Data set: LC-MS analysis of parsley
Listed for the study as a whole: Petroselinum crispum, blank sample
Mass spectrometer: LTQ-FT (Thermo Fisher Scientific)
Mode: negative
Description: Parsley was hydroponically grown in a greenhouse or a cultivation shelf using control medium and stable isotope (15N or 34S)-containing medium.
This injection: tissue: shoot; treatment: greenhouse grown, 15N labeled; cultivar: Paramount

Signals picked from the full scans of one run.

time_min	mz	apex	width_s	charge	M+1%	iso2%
13.18	405.038	1.6e4	26	-	-	-
13.18	405.181	1.2e4	26	-	-	-
13.22	729.483	1.7e4	19	-	-	-
13.22	729.581	1.4e4	9	2	98	-
13.22	729.681	1.3e4	19	-	-	-
13.26	727.215	8.0e4	21	-	-	-
13.26	505.141	2.3e4	14	-	-	-
13.26	426.127	2.2e4	19	-	-	-
13.26	145.850	2.0e4	21	-	-	-
13.26	729.018	1.6e4	21	-	-	-
13.26	729.534	1.3e4	14	-	-	-
13.26	728.971	1.2e4	14	-	-	-
13.26	161.045	1.0e4	21	-	-	-
13.29	179.056	4.3e4	29	-	-	-
13.29	681.211	2.2e4	19	-	-	-
13.33	1074.336	1.1e5	19	-	-	-
13.33	377.086	8.7e4	27	1	22	29
13.33	1074.822	8.1e4	16	2	72	-
13.33	1061.314	7.3e4	12	-	-	-
13.33	1245.387	7.0e4	16	2	104	-
13.33	904.256	4.9e4	18	-	-	-
13.33	732.708	4.3e4	16	-	-	-
13.33	1416.935	4.0e4	12	-	-	-
13.33	431.104	3.1e4	19	-	-	-
13.33	768.238	2.9e4	12	-	-	-
13.37	909.267	1.4e5	11	-	-	-
13.37	1233.400	1.3e5	13	-	-	-
13.37	591.178	1.1e5	11	-	-	-
13.37	903.265	1.1e5	16	2	84	-
13.37	845.275	4.5e4	20	-	-	-
13.37	831.268	4.2e4	18	-	-	-
13.37	579.176	3.5e4	16	-	-	-
13.37	773.220	2.6e4	17	-	-	-
13.43	711.217	1.1e5	14	-	-	-
13.43	1123.311	8.4e4	20	1	29	-
13.43	209.067	4.5e4	14	-	-	-
13.43	399.115	3.8e4	22	-	-	-
13.48	503.162	1.1e5	38	-	-	-
13.48	1379.457	9.0e4	12	-	-	-
13.48	943.246	8.9e4	18	-	-	-
13.48	531.156	7.7e4	27	-	-	-
13.48	601.131	7.4e4	15	-	-	-
13.48	373.135	6.7e4	31	-	-	-
13.48	565.165	4.3e4	24	-	-	-
13.48	713.237	3.8e4	9	-	-	-
13.48	779.208	2.2e4	17	-	-	-
13.48	502.299	1.8e4	27	-	-	-
13.53	925.242	1.2e5	15	1	36	-
13.53	533.304	2.0e4	21	-	-	-
13.53	533.356	1.2e4	18	-	-	-
13.62	1007.335	4.3e4	12	-	-	-
13.62	189.040	4.1e4	15	-	-	-
13.62	289.032	3.0e4	18	-	-	-
13.68	381.103	3.5e4	15	-	-	-
13.78	439.077	9.8e4	41	-	-	-
13.83	341.109	1.2e5	16	-	-	-
13.83	489.183	1.1e5	12	-	-	-
13.83	387.114	9.6e4	13	-	-	-
13.83	653.210	3.4e4	13	-	-	-
13.88	609.187	1.1e5	22	-	-	-
13.88	205.035	6.5e4	16	-	-	-
13.88	383.083	4.9e4	18	-	-	-
13.88	251.041	3.2e4	16	-	-	-
13.95	353.109	6.0e4	18	-	-	-
14.01	779.211	9.7e4	12	-	-	-
14.01	813.238	7.8e4	20	-	-	-
14.01	473.150	7.2e4	25	-	-	-
14.01	769.224	7.1e4	12	-	-	-
14.01	397.098	1.7e4	28	-	-	-
14.01	191.020	1.3e4	36	-	-	-
14.08	471.135	1.4e5	29	-	-	-
14.08	308.071	4.8e4	13	-	-	-
14.08	133.014	4.6e4	18	-	-	-
14.08	633.191	3.6e4	18	-	-	-
14.15	517.141	9.0e4	24	-	-	-
14.23	347.003	2.6e4	16	-	-	-
14.23	365.086	2.5e4	15	-	-	-
14.23	859.254	1.6e4	12	-	-	-
14.30	189.054	2.5e4	15	-	-	-
14.30	645.185	2.3e4	67	-	-	-
14.30	531.169	2.1e4	13	-	-	-
14.30	417.007	1.9e4	16	-	-	-
14.35	759.122	2.7e4	41	-	-	-
14.39	379.052	7.9e4	32	1	14	-
14.39	513.093	2.2e4	24	-	-	-
14.39	621.033	1.7e4	41	-	-	-
14.44	721.163	1.7e4	28	-	-	-
14.49	963.149	1.5e4	28	-	-	-
14.49	1029.092	1.4e4	26	-	-	-
14.53	649.028	7.4e4	19	-	-	-
14.53	707.188	4.3e4	36	1	27	11
14.53	749.159	4.2e4	22	1	30	-
14.53	991.140	3.3e4	19	1	38	-
14.53	849.218	2.2e4	28	1	34	-
14.53	825.067	2.2e4	25	-	-	-
14.53	686.985	2.0e4	19	-	-	-
14.53	460.965	1.8e4	25	-	-	-
14.59	787.117	1.3e5	25	1	30	17
14.59	643.112	2.0e4	29	-	-	-
14.59	459.957	1.9e4	22	-	-	-
